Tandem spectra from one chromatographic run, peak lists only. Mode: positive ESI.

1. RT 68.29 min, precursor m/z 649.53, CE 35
184.075 [100%]; 631.565 [80%]; 641.119 [47%]; 466.201 [27%]; 595.616 [26%]; 618.056 [25%]; 590.030 [24%]; 593.352 [23%]; 477.105 [19%]; 505.066 [19%]; 613.210 [19%]; 603.305 [16%]; 473.526 [14%]; 587.068 [14%]; 267.262 [13%]; 558.258 [13%]; 518.240 [13%]; 605.653 [12%]; 608.164 [12%]; 355.189 [12%]; 572.598 [10%]; 606.617 [10%]

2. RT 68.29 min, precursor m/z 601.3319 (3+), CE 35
545.133 [100%]; 561.883 [50%]; 817.018 [42%]; 658.529 [41%]; 626.476 [37%]; 589.185 [35%]; 583.405 [35%]; 584.318 [33%]; 495.816 [27%]; 786.079 [26%]; 1791.356 [21%]; 341.391 [16%]; 582.326 [15%]; 240.045 [14%]; 326.328 [13%]; 569.686 [12%]; 347.183 [10%]; 1793.550 [10%]; 291.930 [9%]; 710.547 [9%]; 545.957 [8%]; 546.951 [8%]

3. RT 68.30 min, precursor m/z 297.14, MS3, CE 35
269.148 [100%]; 237.169 [33%]; 209.152 [22%]; 251.254 [14%]; 238.282 [8%]; 210.138 [5%]; 253.109 [5%]; 279.109 [5%]; 270.071 [3%]; 196.125 [3%]; 255.468 [2%]

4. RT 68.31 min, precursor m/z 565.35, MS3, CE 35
341.392 [100%]; 522.395 [62%]; 477.329 [50%]; 506.420 [42%]; 493.542 [34%]; 550.192 [29%]; 547.454 [27%]; 505.655 [22%]; 549.417 [20%]; 456.072 [18%]; 536.325 [18%]; 457.305 [16%]; 454.449 [14%]; 431.544 [14%]; 548.620 [13%]; 214.285 [12%]; 295.216 [12%]; 252.777 [11%]; 530.295 [9%]; 335.645 [8%]; 444.728 [7%]; 299.289 [6%]

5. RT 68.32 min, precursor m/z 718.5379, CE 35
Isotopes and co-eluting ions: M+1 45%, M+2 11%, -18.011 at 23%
577.510 [100%]

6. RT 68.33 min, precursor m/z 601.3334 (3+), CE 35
545.168 [100%]; 816.996 [57%]; 583.208 [22%]; 513.850 [12%]; 327.242 [7%]; 292.536 [7%]; 415.110 [6%]; 694.886 [6%]; 527.227 [6%]; 495.550 [6%]; 678.681 [6%]; 295.240 [6%]; 401.352 [6%]; 568.873 [5%]; 1776.253 [5%]; 1535.529 [5%]; 373.225 [5%]; 318.540 [5%]; 936.953 [4%]; 583.815 [4%]; 523.335 [4%]; 543.478 [4%]

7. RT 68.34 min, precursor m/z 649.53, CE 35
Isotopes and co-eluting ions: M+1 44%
184.026 [100%]; 585.244 [32%]; 563.445 [31%]; 583.280 [29%]; 526.773 [29%]; 591.404 [20%]; 631.313 [16%]; 516.987 [16%]; 398.078 [16%]; 577.407 [14%]; 613.404 [14%]; 478.806 [12%]; 505.474 [12%]; 502.599 [11%]; 543.333 [10%]; 300.214 [10%]; 561.517 [9%]; 465.134 [5%]; 631.995 [5%]; 405.042 [4%]; 351.390 [4%]; 378.383 [3%]

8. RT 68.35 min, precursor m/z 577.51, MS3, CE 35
265.332 [100%]; 247.390 [48%]; 239.229 [27%]; 321.503 [10%]; 521.459 [9%]; 339.360 [8%]; 323.312 [5%]; 405.359 [5%]; 165.087 [4%]; 223.130 [4%]; 179.186 [3%]; 295.248 [3%]; 503.785 [2%]

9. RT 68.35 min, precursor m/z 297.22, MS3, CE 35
269.192 [100%]; 237.163 [38%]; 238.183 [22%]; 209.045 [17%]; 251.217 [9%]; 279.245 [7%]; 270.214 [4%]; 253.196 [4%]; 252.201 [2%]; 223.339 [2%]

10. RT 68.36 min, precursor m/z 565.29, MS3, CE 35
477.393 [100%]; 341.357 [97%]; 550.141 [66%]; 506.164 [53%]; 547.380 [41%]; 548.210 [39%]; 492.576 [38%]; 360.161 [30%]; 417.308 [30%]; 537.793 [29%]; 429.457 [26%]; 505.355 [25%]; 443.252 [21%]; 468.108 [18%]; 253.327 [17%]; 411.122 [16%]; 506.841 [16%]; 522.301 [14%]; 520.308 [13%]; 507.855 [12%]; 489.179 [12%]; 478.666 [11%]

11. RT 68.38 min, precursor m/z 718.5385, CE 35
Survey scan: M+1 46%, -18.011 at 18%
577.574 [100%]; 576.942 [14%]

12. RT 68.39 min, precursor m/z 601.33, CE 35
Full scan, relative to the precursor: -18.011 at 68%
545.128 [100%]; 551.256 [20%]; 568.629 [18%]; 592.825 [16%]; 583.925 [12%]; 474.234 [10%]; 496.800 [8%]; 577.365 [7%]; 434.957 [7%]; 538.422 [6%]; 355.128 [6%]; 542.539 [6%]; 495.462 [6%]; 484.355 [4%]; 480.565 [4%]; 515.431 [4%]; 565.033 [4%]; 504.789 [3%]; 555.621 [3%]; 291.927 [3%]; 237.266 [2%]; 491.950 [2%]

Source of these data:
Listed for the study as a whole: food metagenome, blank sample
Acquired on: LTQ-FT (Thermo Fisher Scientific)
This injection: food: Cheeses (processed); organism: food metagenome
Study: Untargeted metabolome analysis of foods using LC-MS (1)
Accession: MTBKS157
